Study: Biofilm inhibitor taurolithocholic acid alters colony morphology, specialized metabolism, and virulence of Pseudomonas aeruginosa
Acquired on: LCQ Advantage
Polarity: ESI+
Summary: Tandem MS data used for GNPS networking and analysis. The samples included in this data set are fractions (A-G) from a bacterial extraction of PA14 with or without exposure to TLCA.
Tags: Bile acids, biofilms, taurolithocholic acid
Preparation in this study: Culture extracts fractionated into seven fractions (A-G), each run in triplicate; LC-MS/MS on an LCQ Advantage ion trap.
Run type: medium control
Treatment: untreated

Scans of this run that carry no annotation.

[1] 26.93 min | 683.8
#1 [641.3,5%]
#2 [460.0,9%]
#3 [444.7,8%]
#4 [428.7,100%]
#5 [372.5,11%]
#6 [370.6,3%]
#7 [358.4,31%]
#8 [354.8,15%]
#9 [340.7,5%]
#10 [238.7,4%]

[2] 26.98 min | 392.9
#1 [280.7,15%]
#2 [279.7,100%]
#3 [278.7,46%]
#4 [261.5,43%]
#5 [260.5,47%]
#6 [167.7,18%]
#7 [166.6,20%]
#8 [149.9,51%]
#9 [148.8,91%]
#10 [112.4,13%]

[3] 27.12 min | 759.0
#1 [503.8,38%]
#2 [502.7,100%]
#3 [429.8,27%]
#4 [428.7,60%]
#5 [358.4,19%]
#6 [312.5,13%]
#7 [299.5,26%]
#8 [298.5,90%]
#9 [282.1,13%]
#10 [281.0,19%]

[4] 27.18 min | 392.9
#1 [280.7,15%]
#2 [279.7,100%]
#3 [278.7,56%]
#4 [261.4,64%]
#5 [260.4,29%]
#6 [259.3,9%]
#7 [167.7,15%]
#8 [166.6,27%]
#9 [149.9,30%]
#10 [148.8,80%]

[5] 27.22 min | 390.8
#1 [278.6,81%]
#2 [260.4,22%]
#3 [166.7,56%]
#4 [148.9,100%]
#5 [112.5,5%]

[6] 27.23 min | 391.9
#1 [279.8,4%]
#2 [278.6,100%]
#3 [260.3,62%]
#4 [258.5,3%]
#5 [166.7,23%]
#6 [148.9,78%]
#7 [112.7,6%]

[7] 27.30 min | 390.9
#1 [278.6,88%]
#2 [260.4,26%]
#3 [259.6,5%]
#4 [166.6,50%]
#5 [148.9,100%]
#6 [112.6,5%]

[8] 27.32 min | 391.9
#1 [278.6,100%]
#2 [260.4,61%]
#3 [259.5,7%]
#4 [258.4,3%]
#5 [166.7,23%]
#6 [148.8,68%]
#7 [112.6,6%]

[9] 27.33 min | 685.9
#1 [685.9,25%]
#2 [667.5,9%]
#3 [430.7,100%]
#4 [429.8,82%]
#5 [428.8,83%]
#6 [360.4,17%]
#7 [358.3,15%]
#8 [356.7,9%]
#9 [354.7,22%]
#10 [240.9,11%]

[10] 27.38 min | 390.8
#1 [278.6,100%]
#2 [260.4,32%]
#3 [180.6,3%]
#4 [166.6,51%]
#5 [148.8,96%]
#6 [112.5,5%]

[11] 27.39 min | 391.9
#1 [278.6,100%]
#2 [260.4,62%]
#3 [259.5,4%]
#4 [166.7,24%]
#5 [148.9,72%]
#6 [112.6,5%]

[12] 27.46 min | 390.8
#1 [278.6,81%]
#2 [277.5,3%]
#3 [260.4,17%]
#4 [259.6,9%]
#5 [166.6,48%]
#6 [162.9,3%]
#7 [148.9,100%]
#8 [112.6,4%]

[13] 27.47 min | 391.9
#1 [278.6,100%]
#2 [260.3,51%]
#3 [259.1,5%]
#4 [166.6,24%]
#5 [148.8,64%]
#6 [112.5,5%]

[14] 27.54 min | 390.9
#1 [278.6,100%]
#2 [277.6,4%]
#3 [260.3,35%]
#4 [166.6,58%]
#5 [148.9,92%]
#6 [112.6,4%]

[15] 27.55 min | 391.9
#1 [279.7,3%]
#2 [278.7,100%]
#3 [278.0,11%]
#4 [260.4,62%]
#5 [259.5,10%]
#6 [258.8,3%]
#7 [166.6,39%]
#8 [149.9,3%]
#9 [148.9,74%]
#10 [112.6,6%]

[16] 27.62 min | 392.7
#1 [279.6,100%]
#2 [278.6,49%]
#3 [261.4,49%]
#4 [260.3,38%]
#5 [259.2,4%]
#6 [167.6,17%]
#7 [166.7,29%]
#8 [149.9,38%]
#9 [148.9,83%]
#10 [112.4,7%]

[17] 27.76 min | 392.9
#1 [280.7,9%]
#2 [279.7,100%]
#3 [278.7,53%]
#4 [261.4,60%]
#5 [260.5,27%]
#6 [259.9,10%]
#7 [167.7,16%]
#8 [166.6,30%]
#9 [149.9,26%]
#10 [148.9,82%]

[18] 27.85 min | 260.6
#1 [260.9,96%]
#2 [246.1,19%]
#3 [242.6,100%]
#4 [241.6,8%]
#5 [227.8,14%]
#6 [224.5,10%]
#7 [206.9,7%]
#8 [197.9,8%]
#9 [184.5,10%]
#10 [158.1,8%]

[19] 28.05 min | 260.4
#1 [248.8,10%]
#2 [242.6,100%]
#3 [214.5,17%]
#4 [202.3,8%]
#5 [190.2,9%]
#6 [187.8,13%]
#7 [182.6,7%]
#8 [174.1,19%]
#9 [136.7,12%]
#10 [136.1,13%]

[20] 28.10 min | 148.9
#1 [148.8,100%]
#2 [134.6,3%]
#3 [130.6,11%]
#4 [116.7,5%]
#5 [114.7,2%]
#6 [104.9,1%]
#7 [102.7,2%]

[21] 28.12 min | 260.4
#1 [260.1,69%]
#2 [243.7,31%]
#3 [242.6,100%]
#4 [241.6,18%]
#5 [224.7,33%]
#6 [189.6,19%]
#7 [170.8,12%]
#8 [134.7,13%]
#9 [129.9,18%]
#10 [108.9,19%]

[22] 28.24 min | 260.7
#1 [261.0,100%]
#2 [243.0,76%]
#3 [232.7,21%]
#4 [227.7,7%]
#5 [214.4,6%]
#6 [200.6,11%]
#7 [182.9,10%]
#8 [174.8,7%]
#9 [154.8,7%]
#10 [135.9,23%]

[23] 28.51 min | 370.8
#1 [371.2,5%]
#2 [354.7,100%]
#3 [352.9,13%]
#4 [301.6,12%]
#5 [258.9,44%]
#6 [240.6,8%]
#7 [146.8,5%]
#8 [128.6,13%]
#9 [110.6,8%]

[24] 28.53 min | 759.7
#1 [504.7,21%]
#2 [503.7,79%]
#3 [502.7,50%]
#4 [429.7,55%]
#5 [428.8,37%]
#6 [300.5,15%]
#7 [299.5,36%]
#8 [298.5,100%]
#9 [297.8,16%]
#10 [280.8,21%]

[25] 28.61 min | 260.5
#1 [260.8,95%]
#2 [242.7,100%]
#3 [242.1,24%]
#4 [232.9,33%]
#5 [214.0,21%]
#6 [213.0,11%]
#7 [209.4,8%]
#8 [200.8,18%]
#9 [184.6,21%]
#10 [134.7,13%]

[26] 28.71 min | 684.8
#1 [666.6,4%]
#2 [665.9,4%]
#3 [429.7,45%]
#4 [428.8,100%]
#5 [428.1,4%]
#6 [359.5,8%]
#7 [358.6,16%]
#8 [354.9,5%]
#9 [294.6,4%]
#10 [284.8,7%]

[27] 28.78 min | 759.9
#1 [741.5,39%]
#2 [504.7,54%]
#3 [503.7,88%]
#4 [502.7,59%]
#5 [430.7,23%]
#6 [428.8,48%]
#7 [300.6,31%]
#8 [299.4,51%]
#9 [298.5,100%]
#10 [280.9,28%]

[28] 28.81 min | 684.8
#1 [684.8,10%]
#2 [444.8,7%]
#3 [429.8,59%]
#4 [428.8,100%]
#5 [428.2,5%]
#6 [370.7,4%]
#7 [359.3,11%]
#8 [358.3,21%]
#9 [355.7,7%]
#10 [354.8,13%]

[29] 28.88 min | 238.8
#1 [238.9,67%]
#2 [220.8,62%]
#3 [219.9,13%]
#4 [210.8,15%]
#5 [206.5,8%]
#6 [180.6,36%]
#7 [166.9,10%]
#8 [164.6,7%]
#9 [162.8,100%]
#10 [136.7,15%]

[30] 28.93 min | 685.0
#1 [684.7,50%]
#2 [429.7,100%]
#3 [428.8,100%]
#4 [428.1,7%]
#5 [373.7,5%]
#6 [359.4,12%]
#7 [358.5,31%]
#8 [355.8,14%]
#9 [354.7,6%]
#10 [298.9,7%]

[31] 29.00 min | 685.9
#1 [685.9,14%]
#2 [445.8,9%]
#3 [430.8,100%]
#4 [429.7,80%]
#5 [428.7,69%]
#6 [360.5,15%]
#7 [359.4,10%]
#8 [358.0,16%]
#9 [354.8,7%]
#10 [284.5,10%]

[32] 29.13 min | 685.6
#1 [684.0,5%]
#2 [667.6,7%]
#3 [429.8,100%]
#4 [428.8,33%]
#5 [370.8,5%]
#6 [359.8,6%]
#7 [358.8,5%]
#8 [358.1,7%]
#9 [355.7,5%]
#10 [354.7,7%]

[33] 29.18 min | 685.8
#1 [685.6,5%]
#2 [446.5,8%]
#3 [430.7,58%]
#4 [429.8,100%]
#5 [428.8,50%]
#6 [372.9,6%]
#7 [360.4,15%]
#8 [359.5,14%]
#9 [358.6,21%]
#10 [356.0,13%]

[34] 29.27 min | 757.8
#1 [757.9,4%]
#2 [502.6,67%]
#3 [471.6,4%]
#4 [428.7,24%]
#5 [414.7,4%]
#6 [358.4,29%]
#7 [344.6,4%]
#8 [298.4,100%]
#9 [280.8,11%]
#10 [264.3,4%]

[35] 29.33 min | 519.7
#1 [503.7,12%]
#2 [502.7,85%]
#3 [501.9,4%]
#4 [415.9,21%]
#5 [358.6,4%]
#6 [298.3,100%]
#7 [280.6,5%]

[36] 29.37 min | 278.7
#1 [278.9,38%]
#2 [260.8,20%]
#3 [259.7,15%]
#4 [222.3,17%]
#5 [204.5,100%]
#6 [202.7,15%]
#7 [201.1,16%]
#8 [166.6,45%]
#9 [148.9,33%]
#10 [148.1,9%]

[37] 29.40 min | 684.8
#1 [684.8,5%]
#2 [683.1,6%]
#3 [445.9,3%]
#4 [429.8,26%]
#5 [428.8,100%]
#6 [370.7,3%]
#7 [359.5,13%]
#8 [358.5,12%]
#9 [354.8,16%]
#10 [266.8,3%]

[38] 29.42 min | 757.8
#1 [502.7,70%]
#2 [428.7,23%]
#3 [414.7,10%]
#4 [358.5,14%]
#5 [357.9,14%]
#6 [354.5,8%]
#7 [298.4,100%]
#8 [282.4,10%]
#9 [280.9,14%]
#10 [266.9,11%]

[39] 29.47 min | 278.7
#1 [278.9,67%]
#2 [261.7,5%]
#3 [260.6,10%]
#4 [217.0,9%]
#5 [204.4,100%]
#6 [200.6,9%]
#7 [173.2,5%]
#8 [166.6,22%]
#9 [149.5,5%]
#10 [148.9,29%]

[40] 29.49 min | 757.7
#1 [502.7,45%]
#2 [428.7,32%]
#3 [414.8,6%]
#4 [358.5,27%]
#5 [344.5,7%]
#6 [298.4,100%]
#7 [282.6,13%]
#8 [280.9,16%]
#9 [268.8,6%]
#10 [266.6,7%]

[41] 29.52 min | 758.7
#1 [740.3,8%]
#2 [503.7,19%]
#3 [502.7,79%]
#4 [429.7,9%]
#5 [428.7,33%]
#6 [358.2,13%]
#7 [354.8,16%]
#8 [299.6,11%]
#9 [298.5,100%]
#10 [280.8,21%]

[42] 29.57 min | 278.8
#1 [279.0,24%]
#2 [260.7,13%]
#3 [250.6,8%]
#4 [220.6,6%]
#5 [204.4,100%]
#6 [203.3,4%]
#7 [174.9,5%]
#8 [166.5,35%]
#9 [148.8,18%]
#10 [85.5,4%]

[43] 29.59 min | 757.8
#1 [757.8,5%]
#2 [502.7,72%]
#3 [428.7,35%]
#4 [414.7,8%]
#5 [358.4,27%]
#6 [298.4,100%]
#7 [284.6,6%]
#8 [282.3,5%]
#9 [280.8,7%]
#10 [266.7,9%]

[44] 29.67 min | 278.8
#1 [278.9,31%]
#2 [260.8,23%]
#3 [232.5,14%]
#4 [222.6,6%]
#5 [204.5,100%]
#6 [203.9,15%]
#7 [203.0,4%]
#8 [166.5,85%]
#9 [162.5,4%]
#10 [148.9,16%]

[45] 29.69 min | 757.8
#1 [757.6,7%]
#2 [502.7,94%]
#3 [428.7,36%]
#4 [414.8,9%]
#5 [358.4,46%]
#6 [354.8,5%]
#7 [298.4,100%]
#8 [282.5,8%]
#9 [280.9,19%]
#10 [266.7,7%]

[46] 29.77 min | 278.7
#1 [278.9,22%]
#2 [261.4,6%]
#3 [260.6,11%]
#4 [242.2,10%]
#5 [209.6,13%]
#6 [204.5,100%]
#7 [203.3,6%]
#8 [166.7,38%]
#9 [148.8,14%]
#10 [124.3,8%]

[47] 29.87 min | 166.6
#1 [166.8,100%]
#2 [149.6,9%]
#3 [148.7,76%]
#4 [147.7,3%]
#5 [138.7,6%]
#6 [106.7,4%]
#7 [66.9,2%]

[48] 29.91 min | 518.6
#1 [518.3,5%]
#2 [502.9,17%]
#3 [502.1,34%]
#4 [501.1,29%]
#5 [483.2,8%]
#6 [340.5,33%]
#7 [298.1,100%]
#8 [282.3,18%]
#9 [281.0,16%]

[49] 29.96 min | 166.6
#1 [166.9,100%]
#2 [162.8,3%]
#3 [149.7,3%]
#4 [148.8,85%]
#5 [138.5,3%]
#6 [123.5,3%]
#7 [122.8,8%]
#8 [120.7,5%]
#9 [108.7,6%]
#10 [104.8,8%]
